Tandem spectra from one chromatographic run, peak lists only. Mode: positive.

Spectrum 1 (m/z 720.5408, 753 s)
117.0915/33
157.1038/20
175.1334/30
186.1246/31
233.1751/20
313.1999/23
342.2202/18
351.2247/30
371.2420/24
380.2464/63
380.7482/25
389.2518/49
409.2675/90
409.7694/34
429.2830/17
438.2893/99
438.7905/49
447.2939/72
448.2980/16
467.3093/100
467.8108/47
496.3305/83
496.8330/43
505.3361/49
525.3525/63
525.8542/37
554.3724/48
554.8759/26
563.3785/42
583.3935/35
583.8959/21
612.4139/20
621.4202/48
622.4223/18
679.4617/51
680.4659/20

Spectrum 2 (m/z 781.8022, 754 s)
725.4979/100
725.8318/91
726.1647/69
726.4982/35
726.8365/10
727.1713/5

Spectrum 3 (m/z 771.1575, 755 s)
599.5107/4
725.4936/87
725.8304/100
726.0814/4
726.1630/56
726.4982/36
726.8340/12
727.1714/10
768.2910/7
768.5184/9
768.8619/8
769.1917/8

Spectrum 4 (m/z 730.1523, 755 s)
725.8324/4
726.1661/24
726.4995/100
726.8339/56
727.1689/24
727.5038/6

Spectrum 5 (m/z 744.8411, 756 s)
81.0307/3
117.0927/4
351.2339/3
380.2532/4
389.2486/6
409.2650/5
438.2861/7
438.7865/6
447.2965/4
467.3110/7
467.8157/3
496.3300/8
505.3281/3
525.3523/7
554.3703/4
554.8688/3
600.4966/5
621.4260/6
679.4567/5
725.4960/88
725.5842/3
725.8316/100
726.1663/82
726.5022/26
726.8398/13
737.4993/8
744.8468/61

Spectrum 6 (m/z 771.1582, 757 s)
725.4967/97
725.8315/100
726.1675/72
726.5002/36
726.8382/19
745.1815/8
745.4961/6
768.5201/9
768.8424/6
769.1904/12
769.5261/10

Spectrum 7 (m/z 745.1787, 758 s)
117.0919/5
157.1042/4
175.1342/3
186.1246/5
233.1757/3
351.2263/5
380.2448/6
389.2552/3
409.2696/9
409.7654/3
437.2776/3
438.2892/8
447.3016/4
467.3081/6
467.8131/4
496.3347/7
496.8307/4
525.3521/6
525.8563/4
554.3682/5
563.3750/6
583.3914/4
583.8941/4
600.5154/3
612.4067/3
622.4240/3
641.4356/3
679.4648/7
725.4954/94
725.8308/85
726.1658/53
726.4993/18
726.8344/9
737.4951/8
738.5089/5
745.1794/100

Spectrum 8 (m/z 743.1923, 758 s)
117.0907/9
157.1207/8
175.1332/10
306.2792/5
331.2109/6
351.2244/7
371.2451/7
380.2491/20
389.2494/6
409.2668/11
409.7765/5
438.2861/12
438.7912/13
447.2921/13
467.3081/15
496.8396/8
505.3372/9
525.3539/11
525.8496/6
526.3491/7
554.3715/10
563.3759/8
583.3915/9
599.5041/21
600.5110/9
612.4102/7
621.4178/8
641.4423/6
679.4661/12
725.4957/100
725.6975/6
725.8322/81
726.1648/42
726.4938/11
737.5204/8
738.4991/5

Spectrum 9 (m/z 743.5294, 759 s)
117.0938/9
186.1225/12
233.1805/7
313.2002/7
331.2101/8
351.2245/10
380.2431/16
380.7510/7
389.2520/16
409.2699/31
409.7647/11
437.2805/8
438.2886/33
438.7946/8
447.2968/21
467.3087/27
468.3109/7
487.3325/8
496.3344/28
496.8292/9
505.3341/17
525.3563/12
525.8514/16
554.3698/12
563.3790/11
599.5030/21
600.5039/10
621.4230/16
679.4696/16
725.4982/84
725.8311/100
726.1685/61
726.4953/22
726.8363/8
737.5106/14
738.4985/8

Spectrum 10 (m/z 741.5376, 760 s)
117.0892/39
175.1336/39
313.2002/30
331.2059/32
351.2250/51
380.2473/56
389.2511/67
409.2690/91
409.7682/55
438.2911/100
438.7896/50
439.2923/27
447.2937/95
467.3091/94
467.8155/46
496.3293/97
496.8341/37
505.3332/53
506.3451/27
525.3525/58
525.8520/56
554.3757/30
554.8707/48
555.3780/30
563.3770/37
564.3788/27
583.3885/57
583.8904/30
599.5051/81
600.5053/35
612.9202/31
621.4191/57
679.4628/79
680.4731/28
725.4937/61
737.5117/52

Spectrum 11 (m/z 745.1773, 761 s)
117.0912/3
175.1330/3
186.1252/2
233.1762/2
351.2250/2
371.2396/2
380.2444/4
380.7496/2
389.2529/3
409.2670/5
409.7699/2
438.2881/7
438.7905/3
439.2952/2
447.2946/5
467.3102/6
467.8113/3
496.3293/6
496.8320/4
505.3384/3
525.3504/4
525.8542/3
554.3735/3
563.3739/3
583.3951/3
612.4178/2
621.4189/4
622.4284/2
679.4582/4
725.4980/14
725.8306/19
726.1648/12
726.4968/5
726.8345/2
737.5042/4
745.1785/100

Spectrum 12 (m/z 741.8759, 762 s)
117.0912/37
157.1062/17
157.1228/25
186.1243/28
313.1985/22
351.2234/27
371.2404/21
380.2466/58
389.2547/47
409.2701/77
409.7672/54
429.2846/20
438.2894/73
438.7901/54
447.2964/58
467.3089/100
467.8102/43
468.3185/20
496.3309/82
496.8309/39
505.3378/58
506.3361/21
525.3528/48
525.8543/30
554.3741/47
554.8651/30
563.3783/48
583.3941/32
599.5027/44
612.4146/29
621.4222/54
679.4623/56
680.4666/28
725.5034/21
737.5046/60
738.5027/29

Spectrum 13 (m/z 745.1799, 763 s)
117.0909/3
175.1338/2
186.1244/2
233.1750/2
342.2209/2
351.2243/2
380.2452/4
389.2512/3
409.2659/6
409.7665/3
438.2890/6
438.7924/3
447.2955/4
448.2951/1
467.3090/6
467.8101/3
496.3291/6
496.8316/3
505.3358/4
525.3520/6
525.8523/3
554.3734/3
554.8724/2
563.3774/2
583.3943/2
583.8958/2
612.4172/1
621.4220/2
679.4611/4
725.4963/6
725.8357/6
726.1679/4
726.5002/2
737.5032/5
738.5118/2
745.1785/100

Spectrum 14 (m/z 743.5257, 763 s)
117.0916/38
175.1335/41
186.1256/36
313.1982/22
351.2258/34
380.2448/77
389.2534/58
409.2697/91
409.7722/48
438.2882/92
438.7902/44
447.2941/63
448.2956/29
467.3110/100
467.8105/70
496.3311/98
496.8330/39
497.3357/23
505.3369/60
525.3500/95
525.8556/46
526.3549/28
554.3704/49
554.8740/37
563.3771/71
583.3954/38
583.8967/28
599.5068/41
612.4113/33
621.4203/49
679.4656/62
725.4966/67
725.8279/67
726.1711/33
737.5040/78
738.5037/37

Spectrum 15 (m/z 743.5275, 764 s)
117.0911/32
175.1330/31
186.1243/34
233.1745/24
351.2256/32
371.2394/19
380.2467/57
380.7509/21
389.2509/37
409.2683/46
409.7724/20
438.2892/73
438.7910/30
447.2953/55
467.3101/100
467.8125/38
468.3130/22
496.3311/71
496.8358/31
497.3299/19
505.3358/48
525.3518/62
525.8525/39
554.3730/53
554.8741/29
563.3796/39
583.3921/30
583.8957/18
612.4117/18
612.9181/20
621.4194/45
641.4352/18
679.4614/55
725.4931/20
737.5069/54
738.5021/19

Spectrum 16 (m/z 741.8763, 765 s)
117.0923/23
157.1201/21
175.1332/27
186.1242/23
233.1759/22
313.1997/21
351.2258/26
371.2432/17
380.2490/46
380.7511/29
389.2520/37
409.2688/83
409.7706/34
438.2883/100
438.7899/36
439.2902/21
447.2924/50
467.3095/96
467.8106/59
468.3131/17
496.3326/82
496.8343/47
505.3348/40
506.3403/19
525.3520/60
525.8540/37
554.3734/51
554.8749/27
563.3770/37
583.3911/40
583.8955/22
621.4195/41
622.4278/18
679.4604/45
737.5040/55
738.5110/24

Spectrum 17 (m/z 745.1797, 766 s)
117.0910/2
157.1033/2
175.1324/2
186.1242/3
233.1758/2
313.1996/1
351.2248/2
380.2482/4
380.7472/2
389.2527/3
409.2682/5
409.7695/3
429.2856/1
438.2896/7
438.7901/3
447.2934/5
467.3109/7
467.8115/4
496.3305/7
496.8341/3
505.3373/4
525.3520/5
525.8531/3
554.3728/4
554.8750/3
563.3782/3
564.3808/1
583.3936/2
583.8925/1
612.4156/1
612.9161/1
621.4202/4
679.4622/4
737.5051/4
738.5113/2
745.1796/100

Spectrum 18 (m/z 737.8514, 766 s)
99.0808/21
115.0755/27
117.0915/60
157.1038/27
157.1239/20
175.1333/37
186.1244/59
215.1463/22
233.1746/34
331.2085/25
351.2263/39
371.2437/33
380.2454/59
380.7455/30
389.2511/49
409.2673/100
409.7696/42
438.2884/88
438.7904/35
447.2950/86
467.3102/92
467.8131/50
496.3301/73
496.8330/41
505.3365/58
525.3547/77
525.8519/31
554.3688/50
554.8733/34
563.3761/43
583.3934/43
583.8939/19
612.4168/28
621.4207/48
679.4617/46
680.4646/20

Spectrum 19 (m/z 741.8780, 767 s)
117.0918/39
157.1041/19
157.1216/21
175.1338/30
186.1246/28
233.1727/27
351.2274/36
371.2412/23
380.2464/42
380.7493/19
389.2517/53
409.2669/82
409.7702/33
429.2827/23
438.2881/100
438.7898/40
447.2931/59
448.2953/19
467.3085/85
467.8115/44
496.3320/89
496.8333/48
505.3352/45
525.3525/67
525.8534/39
554.3724/52
554.8741/34
563.3794/42
583.3936/30
583.8939/24
612.4153/22
621.4217/37
679.4612/64
680.4677/19
737.5045/55
738.5074/23

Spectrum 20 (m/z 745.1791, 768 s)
117.0917/2
157.1042/1
175.1337/2
186.1241/2
313.1989/1
331.2112/1
351.2261/2
371.2434/1
380.2479/4
380.7503/1
389.2513/3
409.2676/6
409.7707/2
438.2890/6
438.7896/3
447.2942/4
467.3093/7
467.8113/4
468.3117/1
496.3306/5
496.8326/3
505.3356/3
525.3521/5
525.8533/3
554.3733/3
554.8768/2
563.3773/3
583.3937/2
583.8953/1
612.4132/2
621.4190/3
679.4626/3
680.4637/1
737.5052/4
738.5103/1
745.1793/100

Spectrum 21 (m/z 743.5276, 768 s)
117.0919/39
157.1052/20
157.1202/23
175.1337/35
186.1246/34
215.1447/22
233.1773/25
313.1993/27
351.2261/33
371.2420/21
380.2468/51
380.7486/21
389.2520/49
409.2668/82
409.7719/27
438.2884/91
438.7903/48
447.2935/62
467.3103/100
467.8110/56
496.3302/90
496.8326/45
505.3368/59
525.3504/63
525.8553/42
554.3729/44
554.8761/34
563.3773/41
583.3931/41
583.8955/26
612.4141/30
621.4218/60
679.4631/53
680.4651/27
737.5046/65
738.5068/29

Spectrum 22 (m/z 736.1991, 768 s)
115.0771/20
117.0912/53
157.1045/39
175.1323/39
186.1246/31
215.1471/17
233.1748/25
313.1977/21
342.2180/15
351.2272/39
371.2429/29
380.2460/51
380.7483/21
389.2547/51
409.2686/66
409.7689/35
429.2854/19
438.2873/100
438.7895/35
447.2931/58
467.3105/80
467.8099/38
496.3299/84
496.8330/37
505.3375/42
525.3524/52
525.8560/32
554.3730/37
554.8759/31
563.3790/35
583.3933/26
583.8935/16
621.4212/42
641.4363/16
661.4450/16
679.4671/32

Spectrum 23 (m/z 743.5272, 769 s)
117.0908/36
157.1046/20
157.1208/19
175.1337/40
186.1239/26
215.1460/19
233.1738/23
351.2265/26
371.2420/23
380.2467/50
380.7473/25
389.2510/54
409.2676/80
409.7711/31
438.2892/100
438.7904/37
447.2934/71
467.3099/96
467.8112/50
496.3301/87
496.8329/38
505.3349/56
525.3513/70
525.8510/44
554.3729/56
554.8743/31
563.3778/54
583.3964/36
583.8929/22
612.4147/20
612.9165/18
621.4217/56
679.4611/64
680.4638/25
737.5034/81
738.5065/29

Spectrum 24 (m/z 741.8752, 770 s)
117.0915/36
157.1044/21
157.1216/19
175.1324/29
186.1245/35
233.1735/23
313.1985/24
351.2245/32
371.2417/24
380.2469/58
380.7492/24
389.2516/47
409.2674/85
409.7693/45
438.2895/100
438.7912/55
447.2934/60
467.3094/96
467.8110/56
468.3102/20
496.3308/96
496.8330/46
505.3351/46
525.3533/69
525.8531/36
554.3724/56
554.8734/39
563.3783/48
583.3930/42
583.8954/27
612.4168/23
621.4211/50
679.4608/53
680.4649/19
737.5064/68
738.5070/29

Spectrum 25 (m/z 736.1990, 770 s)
117.0911/52
157.1041/20
157.1221/20
175.1339/34
186.1237/24
233.1746/25
313.2003/25
331.2123/17
351.2267/26
371.2419/20
380.2459/58
380.7490/20
389.2534/43
409.2661/59
409.7704/29
438.2886/81
438.7898/38
447.2920/56
448.2932/16
467.3103/100
467.8124/39
496.3329/57
496.8318/33
497.3372/15
505.3334/36
525.3538/46
525.8544/23
554.3739/40
554.8732/22
563.3761/34
583.3944/24
583.8937/20
612.4117/23
612.9191/18
621.4174/27
679.4608/26

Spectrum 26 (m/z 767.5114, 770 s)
744.8466/64
745.0471/5
745.1770/100
745.5138/81
745.8500/34
746.1815/15
763.8466/6
764.5246/4

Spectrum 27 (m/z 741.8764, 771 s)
117.0915/34
157.1048/24
175.1331/28
186.1249/33
233.1750/20
313.2001/22
351.2259/32
371.2410/23
380.2475/55
380.7491/21
389.2534/47
409.2677/80
409.7704/40
438.2888/96
438.7893/53
447.2948/71
467.3100/100
467.8108/52
468.3107/19
496.3312/89
496.8313/40
505.3356/44
525.3516/71
525.8536/38
526.3547/20
554.3740/49
554.8736/31
563.3767/48
583.3944/37
583.8942/21
612.4127/24
621.4200/46
679.4612/55
680.4671/22
737.5034/66
738.5081/27

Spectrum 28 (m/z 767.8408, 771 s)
744.8439/89
745.1787/100
745.5143/65
745.8510/36
746.1755/14
746.5133/6
764.5184/4

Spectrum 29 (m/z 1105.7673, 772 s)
99.0816/3
117.0846/3
157.1093/2
175.1336/3
186.1203/2
206.1393/4
215.1455/3
233.1754/2
245.2294/2
263.2330/3
273.1868/3
307.2629/17
308.2692/3
309.2595/2
389.2465/3
505.3275/3
563.3708/3
621.4208/6
679.4709/5
737.5064/4
795.5605/4
796.5661/2
853.5867/5
854.6038/2
911.6324/5
912.6360/3
969.6690/4
1027.7097/2
1028.7268/2
1103.1027/3
1103.3059/5
1103.7971/6
1105.7695/100

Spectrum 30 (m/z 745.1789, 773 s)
117.0911/2
157.1040/1
175.1336/1
186.1239/1
233.1754/1
313.1988/1
351.2242/1
371.2419/1
380.2471/3
380.7500/1
389.2519/2
409.2674/4
409.7699/2
438.2881/5
438.7901/2
447.2939/3
467.3094/5
467.8106/3
496.3305/5
496.8307/3
505.3362/2
525.3511/4
525.8533/2
554.3730/3
554.8751/2
563.3773/3
583.3929/2
583.8954/1
612.4150/2
612.9188/1
621.4197/3
679.4602/3
680.4657/1
737.5029/4
738.5082/2
745.1789/100

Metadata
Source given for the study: food metagenome
Instrument: maXis
Preparation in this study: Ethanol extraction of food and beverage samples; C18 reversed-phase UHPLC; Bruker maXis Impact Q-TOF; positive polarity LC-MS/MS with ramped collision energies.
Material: food and beverage
Method: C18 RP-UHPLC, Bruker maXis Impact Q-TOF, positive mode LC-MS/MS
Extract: ethanol
Project: Global Foodomics dataset 3500
Repository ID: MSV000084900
